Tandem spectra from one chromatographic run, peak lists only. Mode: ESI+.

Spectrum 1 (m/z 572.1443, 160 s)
strong (>30%): 112.0515 152.0553
medium (5-30%): 127.0527 136.0642 151.9977 153.0684 161.0644 166.0906 171.0743 185.0966 188.1162 193.0723 215.0748 225.0858 227.1273 238.1353 286.1356 288.0486 305.0149 346.1345 360.9496 426.2029 443.6801 447.7172 486.1529 523.3342 546.2719 551.2497

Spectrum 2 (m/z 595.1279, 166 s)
strong (>30%): 136.0580 152.0554
medium (5-30%): 81.0247 94.0882 95.0199 112.0486 113.0482 144.0656 161.0600 187.0696 191.0586 217.0823 250.0982 259.0770 305.0566 311.0401 412.1143 424.1579 425.0154 425.0713 428.3727 464.6741 480.1410 493.7121 506.7249 508.3057 567.0905 590.0543

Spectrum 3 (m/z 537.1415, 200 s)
strong (>30%): 205.0182 223.0285 241.0360 371.0794
medium (5-30%): 134.0439 153.0632 161.0292 177.0218 184.1972 211.0389 213.0390 222.0631 223.0685 224.0301 224.0761 225.0501 238.1477 244.0770 256.0749 259.0537 293.6866 326.1037 353.0748 372.0851 387.0600 390.0928 391.2047 430.9273

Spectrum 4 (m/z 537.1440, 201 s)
strong (>30%): 205.0157 223.0280 241.0381 371.0789
medium (5-30%): 96.0789 112.1074 129.1029 138.0222 144.0607 155.0023 177.0198 195.0380 224.0325 225.0302 242.0471 243.0718 259.1505 294.9756 322.1705 325.0820 353.0780 372.0870 375.0814 389.0888 390.0986 415.2313 487.7496 527.3163

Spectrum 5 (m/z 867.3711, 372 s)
strong (>30%): 453.1649 454.1697
medium (5-30%): 129.0511 145.1030 260.0572 289.3054 311.2587 417.0890 437.1937 438.2014 439.1987 440.8755 445.1976 451.3465 453.2294 455.1756 480.1587 529.2770 542.4417 582.1192 673.9324 828.1008 831.2557
weak (<5%): 186.0744 446.9105 460.9155 619.0259 648.8583

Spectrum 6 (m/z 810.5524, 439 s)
strong (>30%): 184.0733
medium (5-30%): 133.0856 142.0443 155.0095 177.1207 184.1032 195.1186 221.1365 247.2105 265.1718 273.2227 277.2144 291.2295 295.2175 317.3181 341.2982 352.2107 399.1902 423.3018 448.1414 464.3175 489.9331 502.2991 526.2867 551.5228 618.4209 652.4718 793.5339

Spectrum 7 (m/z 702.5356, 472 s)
strong (>30%): 184.0729
medium (5-30%): 87.0409 104.1080 133.0852 134.0917 138.0525 142.9536 173.1347 177.0353 177.1167 185.0766 186.2344 229.1512 264.2650 270.3051 317.1454 363.2536 377.2704 417.2878 427.2094 488.3077 494.5589 503.3069 561.6270 564.5335 605.5519 659.2729 702.5337

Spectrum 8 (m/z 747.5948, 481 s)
strong (>30%): 184.0728 605.5483
medium (5-30%): 111.1141 185.0734 230.1572 308.2920 438.1747 603.5420 606.5521 607.5605 747.6047
weak (<5%): 79.0559 87.0427 87.9538 118.0804 135.1208 151.1485 166.0650 166.1675 168.1903 186.0790 215.1536 247.0894 272.0759 277.0396 322.2455 374.8005 391.2401

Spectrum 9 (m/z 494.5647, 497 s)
strong (>30%): 494.5637
medium (5-30%): 121.0645 121.1017 133.0846 134.0860 140.0665 140.1058 162.0596 162.9516 163.1089 180.0441 198.0980 208.1002 221.1748 227.2527 267.1986 282.3145 284.3321 322.2518 344.8589 348.3154 361.2640 378.8241 379.1491 458.1059 491.3241 492.2896 492.5322

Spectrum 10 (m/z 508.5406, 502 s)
strong (>30%): 256.2628 508.5400
medium (5-30%): 104.0165 113.0753 114.0965 138.9998 141.0557 170.0900 219.1720 225.0734 233.1944 235.1747 238.1686 257.2621 260.1332 265.1005 286.3065 288.2910 292.1923 343.2330 347.3034 380.2492 429.3143 489.5017 492.5706 493.3453 506.1509 506.3254

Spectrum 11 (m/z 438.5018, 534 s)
strong (>30%): 438.5032
medium (5-30%): 97.0615 107.0842 114.0862 121.0626 133.0973 135.1185 149.0298 173.0457 173.0666 175.1071 185.0399 190.0954 193.1028 219.1329 229.0579 235.0351 254.1446 272.2104 298.3138 305.2512 326.3083 351.3353 379.2392 381.2859 385.3412 401.2510 419.2146

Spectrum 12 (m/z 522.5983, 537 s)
strong (>30%): 522.5981
medium (5-30%): 66.9089 101.0701 107.0104 133.0839 138.1099 140.0642 155.0167 184.0738 189.1186 191.0013 210.2201 229.1396 254.2814 255.1602 264.2675 267.1643 268.3070 283.2586 289.2247 305.2484 326.3379 375.6562 380.1969 459.3471 500.9079 506.5516 520.5774

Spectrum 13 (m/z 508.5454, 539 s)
strong (>30%): 508.5444
medium (5-30%): 98.9844 126.0630 184.0707 206.1272 211.2038 223.2083 254.1702 255.2965 256.2626 257.2722 282.3144 284.2962 293.2035 299.1938 357.3076 468.2983 492.5495
weak (<5%): 125.1118 181.1535 191.0726 207.0557 287.2064 303.2336 381.3330 399.4060 429.3777 462.9024

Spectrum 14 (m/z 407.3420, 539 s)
strong (>30%): 407.3428
medium (5-30%): 89.8733 105.0738 109.0993 119.0806 121.1029 123.0591 123.1143 124.1066 125.0073 136.0770 146.9070 148.0730 149.0980 163.1477 182.0822 183.0849 184.0747 184.1025 185.0726 195.0908 199.2055 249.1092 257.0783 264.2640 302.3378 360.2595 360.3350

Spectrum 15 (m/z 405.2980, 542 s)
strong (>30%): 107.0472 110.0690 111.1121 124.0888 125.0717 127.0783 161.0621 179.1390 183.0902 184.0701 187.1117 214.1228 231.1779 233.1678 237.1366 251.0360 265.0949 274.2313 287.1186 291.1510 306.2420 334.3216 338.0538 346.1608 403.0730 403.3192 405.2989
medium (5-30%): 305.2062

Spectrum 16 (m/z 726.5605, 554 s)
strong (>30%): 184.0737 542.4910 543.4944 666.4835
medium (5-30%): 123.1186 146.9822 166.0959 193.1388 253.2929 264.2476 274.1687 277.1324 296.9491 383.3577 415.3167 448.3951 482.5223 510.5492 520.5009 544.5640 587.5157 589.5585 650.1855 667.4833 668.4952 669.4866 672.0243 726.5533

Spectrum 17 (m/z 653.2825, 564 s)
strong (>30%): 329.0926 409.0612 541.1578 597.2189 598.2218 653.2849
medium (5-30%): 91.0568 99.0251 107.0904 175.0125 184.0765 197.0020 255.0236 273.0368 283.1042 311.0882 330.1007 352.2787 353.0037 371.0196 385.1598 411.0579 485.0895 542.1568 596.6300 597.2834 599.2281 634.6476

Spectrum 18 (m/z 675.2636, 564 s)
strong (>30%): 407.1377 599.2243 655.2737 675.2628
medium (5-30%): 85.0971 95.0819 97.1007 125.0027 131.0914 149.1294 165.1135 166.0984 184.0800 279.0982 305.2027 307.1923 311.2646 335.2559 361.1879 377.2986 395.1701 397.3703 595.5768 598.2172 598.2576 638.4190 653.2846 654.2720

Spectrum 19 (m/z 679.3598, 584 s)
strong (>30%): 279.1151 453.1194 509.1846 565.2455 566.2520 621.3041
medium (5-30%): 103.0799 106.0639 130.0598 195.0907 213.1615 214.1686 225.1032 264.2614 297.1284 335.1759 368.3202 373.3116 438.4981 510.1896 511.1855 521.3387 619.3996 622.3129 643.2916 677.4556 677.5150 677.7697

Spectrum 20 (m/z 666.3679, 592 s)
strong (>30%): 509.1840 621.3118 622.3128
medium (5-30%): 215.1436 223.0474 264.2654 271.2048 272.2094 279.1122 280.1197 335.1738 336.1798 377.0870 433.1527 453.1246 454.1208 510.1891 523.4706 565.2455 566.2495 623.3195
weak (<5%): 161.1428 295.0544 296.0010 434.1617 511.1903 524.4703 567.2579

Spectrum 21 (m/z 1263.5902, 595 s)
strong (>30%): 621.3053 643.2903 644.2930
medium (5-30%): 167.1447 184.0672 215.8649 271.2069 566.2321 619.6071 622.3134 623.3226 624.4008 638.3369 639.3334 640.7795 643.3687 644.1401 645.2952 646.9988 661.3035 684.3245 736.0090 782.5784 788.6180 789.5967 817.6796 1106.5245 1263.5995

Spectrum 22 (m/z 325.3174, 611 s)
strong (>30%): 284.2958
medium (5-30%): 66.0241 83.0849 84.0772 111.0411 112.1141 117.1086 124.1134 125.0987 144.0708 147.1145 164.0836 165.1268 201.0449 204.1261 210.2231 215.1134 224.2464 225.1582 234.0829 238.2497 243.1377 250.2530 265.1182 269.2512 285.2973 311.2970 323.2214

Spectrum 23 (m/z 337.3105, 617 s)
strong (>30%): 88.0739 95.0877 96.0906 100.0730 107.0821 108.0800 120.0804 121.0648 122.1016 125.0938 134.0945 136.1208 142.1228 156.1404 178.1319 192.9757 208.2011 214.0935 214.1284 221.1576 237.1143 253.1188 254.1382 275.2043 275.2393 277.2182 293.2881 335.2847

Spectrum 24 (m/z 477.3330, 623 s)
strong (>30%): 97.1006 99.1148 124.0852 135.1207 166.1136 177.1700 213.2565 242.2820 256.1288 277.2545 280.1582 280.2946 318.2646 325.2963 337.1621 347.2892 349.3137 350.2813 395.3199 405.4985 419.3811 446.1957 459.4181 461.3929 474.4102 475.3703 475.4089 475.4435

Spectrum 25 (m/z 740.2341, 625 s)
strong (>30%): 184.0719 603.5310 699.2091 700.2122 701.2057
medium (5-30%): 123.1156 184.1037 185.0753 186.0793 432.0795 482.5293 575.4991 600.5036 601.5161 602.5193 605.5485 680.5030 699.2895 702.2130 703.2130 736.5720 737.4576 737.5698 738.4967
weak (<5%): 95.0819 120.9686 601.6172 697.4734

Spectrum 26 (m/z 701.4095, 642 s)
strong (>30%): 184.0718 701.4101
medium (5-30%): 121.0989 135.1163 153.1298 155.0125 166.0986 170.0881 184.1041 184.1246 185.0843 207.1215 227.1937 286.3008 299.9886 312.2617 335.1910 338.3501 495.2622 551.3301 559.5106 580.5188 603.5208 605.5519 606.5275 607.3875 656.5831 699.5612

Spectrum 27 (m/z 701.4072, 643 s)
strong (>30%): 184.0723 701.4088
medium (5-30%): 85.1027 119.0828 125.0007 125.1363 127.0716 171.1527 183.2114 211.2068 215.1860 218.1178 223.1193 261.1709 283.2564 355.2103 370.2776 460.3784 494.5701 495.2512 525.4521 551.3191 551.3560 563.5040 564.4860 572.5767 647.6493 698.2949

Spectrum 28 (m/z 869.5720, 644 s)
strong (>30%): 165.1111 207.1239 208.1105
medium (5-30%): 124.0860 149.0692 150.0663 166.0986 167.1044 184.0745 190.0957 203.1312 203.1584 204.1201 204.1513 205.1067 205.1445 206.1052 209.1070 209.1304 575.5077 577.5247 605.5609 686.4388 866.8496 867.6559 867.7062
weak (<5%): 369.2838 473.4121

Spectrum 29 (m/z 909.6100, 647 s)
strong (>30%): 124.0865 247.1657
medium (5-30%): 46.0357 164.0042 184.0825 204.1339 234.2890 241.1078 244.1687 245.1014 245.1239 245.1471 247.1273 248.1121 248.1681 249.1056 249.1349 249.1833 264.2796 268.0057 284.0011 294.2113 310.2727 417.2590 587.2761 663.4507 681.6945 685.4433

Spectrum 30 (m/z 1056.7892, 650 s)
strong (>30%): 394.3452 395.3491
medium (5-30%): 392.2760 395.2390 396.3537 397.1343 663.4486 664.4602 665.4578 685.4272
weak (<5%): 133.0856 343.6606 369.1336 377.3170 391.2433 391.2762 392.0105 394.2109 395.1391 396.2462 396.4219 397.2840 398.3626 552.3349 607.3785 686.4432 781.5710 1056.7916

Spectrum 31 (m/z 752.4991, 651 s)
strong (>30%): 184.0715 495.2628 551.3270 607.3908 607.5530 608.3939 663.4503 664.4563
medium (5-30%): 86.0956 87.1038 90.0956 118.0845 146.9821 164.0014 175.1489 264.2696 315.3101 363.3134 496.2666 546.0157 552.3279 570.5123 607.6622 608.5594 665.4666 697.4902 749.5322 750.7048

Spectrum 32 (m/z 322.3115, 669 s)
strong (>30%): 322.3103
medium (5-30%): 80.0489 81.0677 95.0898 107.0575 110.0594 111.0640 121.0781 121.0978 136.1140 137.0922 139.1105 150.1021 152.1082 162.1007 171.1214 172.0849 176.8292 186.1097 195.0997 209.1461 211.0940 240.1954 261.2543 267.1802 284.2393 285.1550 320.1618

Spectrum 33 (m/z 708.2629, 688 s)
strong (>30%): 667.2341 668.2351 669.2346
medium (5-30%): 109.1014 139.1503 161.0792 184.0730 213.1118 221.1431 255.2297 301.1292 343.2305 426.3185 451.4564 482.5279 484.0302 563.5106 565.5501 566.5467 641.5322 646.6324 663.4492 667.3196 670.2276 705.5084 705.7828 706.4671 708.2628

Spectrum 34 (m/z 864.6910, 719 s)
strong (>30%): 864.6819
medium (5-30%): 97.1025 143.0840 158.8494 184.0735 186.0740 224.0876 239.1454 264.2740 268.0022 282.2748 329.2085 347.2667 371.3253 443.0100 466.5320 467.5659 484.5250 494.5691 496.5511 500.4522 510.5658 511.5638 513.4403 586.4761 603.5338 607.3978 749.4888

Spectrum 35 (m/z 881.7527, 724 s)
strong (>30%): 881.7593
medium (5-30%): 81.0713 95.0907 178.1215 178.1639 184.0735 263.2953 278.0400 305.1057 343.2195 461.3719 466.5505 576.5027 577.5272 578.5237 578.5970 579.5276 579.5813 597.4792 599.5001 603.5333 604.5402 605.5337 607.5561 620.5057 625.5119 877.7144 879.7393

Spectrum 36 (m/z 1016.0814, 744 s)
strong (>30%): 480.5132 481.5144 508.5421 509.5460 536.5758 537.5761
medium (5-30%): 87.0982 101.0676 283.9872 313.2837 402.1505 475.8765 478.5340 479.2910 480.6671 482.5158 508.5967 508.7304 510.5552 511.5579 511.5978 532.8945 536.6317 537.7097 538.5737 780.5430 812.5898 881.7603

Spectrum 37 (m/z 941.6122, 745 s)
strong (>30%): 313.2743 480.5133 578.5171 881.7568 941.6147
medium (5-30%): 89.1058 113.0606 124.0973 166.1031 173.1499 184.0719 255.2480 283.2560 295.9284 314.2820 339.2885 340.2883 463.4313 466.5313 494.5715 508.5470 522.5924 536.5638 577.5363 579.5253 601.5231 939.5906 939.7747

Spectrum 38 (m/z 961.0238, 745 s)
strong (>30%): 480.5137 481.5168
medium (5-30%): 482.5261 483.5319
weak (<5%): 100.0791 184.0737 185.0969 240.2878 256.1451 301.9230 340.2906 355.0665 418.1981 424.4507 426.4547 445.0719 454.5033 455.4981 456.5092 479.3838 482.4352 484.5255 508.5405 509.5437 541.4930 551.4512 577.5297 604.5416

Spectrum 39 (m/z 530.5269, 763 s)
strong (>30%): 528.5415 530.5298
medium (5-30%): 109.0890 111.0263 124.0860 133.0792 142.1325 149.0664 149.1441 150.0641 164.0834 187.1227 214.0066 240.2509 243.1342 245.1874 247.2054 268.3024 279.0849 287.1929 359.3320 403.2809 485.3915 485.4221 487.3160 527.4227 527.5320 528.4802

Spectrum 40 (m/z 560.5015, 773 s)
strong (>30%): 560.5017
medium (5-30%): 86.0995 87.0446 109.1013 124.0853 137.0828 165.0574 185.1401 257.1833 264.2670 291.2324 311.2928 337.3378 351.2648 358.8345 360.9690 470.4815 513.4592 515.5110 518.4587 520.4286 555.8712 557.4564 558.5580
weak (<5%): 208.1784 451.3465 516.4457 544.5317

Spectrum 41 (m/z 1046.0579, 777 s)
strong (>30%): 520.5094 521.5128
medium (5-30%): 264.2682 502.4965 503.5017 508.5432 509.5448 510.5609 522.5173 536.5742 537.5810 538.5134
weak (<5%): 240.2540 252.2692 265.2692 279.2327 282.3324 283.3085 298.2661 444.3385 490.4937 498.9873 521.1664 523.5139 523.5555 539.5245 668.7001 694.4968

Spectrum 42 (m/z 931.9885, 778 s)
strong (>30%): 424.4500 425.4560 508.5415 509.5480
medium (5-30%): 118.0849 209.1232 280.1888 283.0275 283.2550 339.3418 391.2355 395.2355 424.4041 426.4564 463.2532 466.5294 467.3653 492.3754 494.5629 509.7863 510.5549 523.7173 560.5061 611.4480 629.5905 643.6488 928.7448 929.7276

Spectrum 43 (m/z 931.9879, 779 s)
strong (>30%): 424.4482 425.4530 508.5454
medium (5-30%): 101.0598 102.0735 124.0865 255.2422 302.9253 311.2505 323.2277 374.0813 390.1558 390.3403 391.1364 391.2834 393.2614 398.4311 419.2879 433.1048 438.2664 461.2013 494.5513 509.5486 510.5656 520.5176 522.6140 560.5273 562.5081

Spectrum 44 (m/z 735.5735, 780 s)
strong (>30%): 184.0728
medium (5-30%): 104.1080 120.9671 125.0094 126.1298 127.1454 185.0750 185.1048 200.0816 227.1255 230.1438 282.2719 322.0743 414.3571 460.4673 466.5352 470.3088 494.5694 497.2769 508.5280 509.3550 538.5410 560.5015 576.4877 677.4974 732.7363 733.3680 735.5694

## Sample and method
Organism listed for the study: Pseudomonas aeruginosa group
Instrument: maXis
Study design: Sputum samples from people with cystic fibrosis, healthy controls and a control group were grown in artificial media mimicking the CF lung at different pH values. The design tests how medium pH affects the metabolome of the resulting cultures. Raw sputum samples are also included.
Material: sputum culture in artificial CF medium
Setting: pH 6
Dataset: WinCF pH Experiments
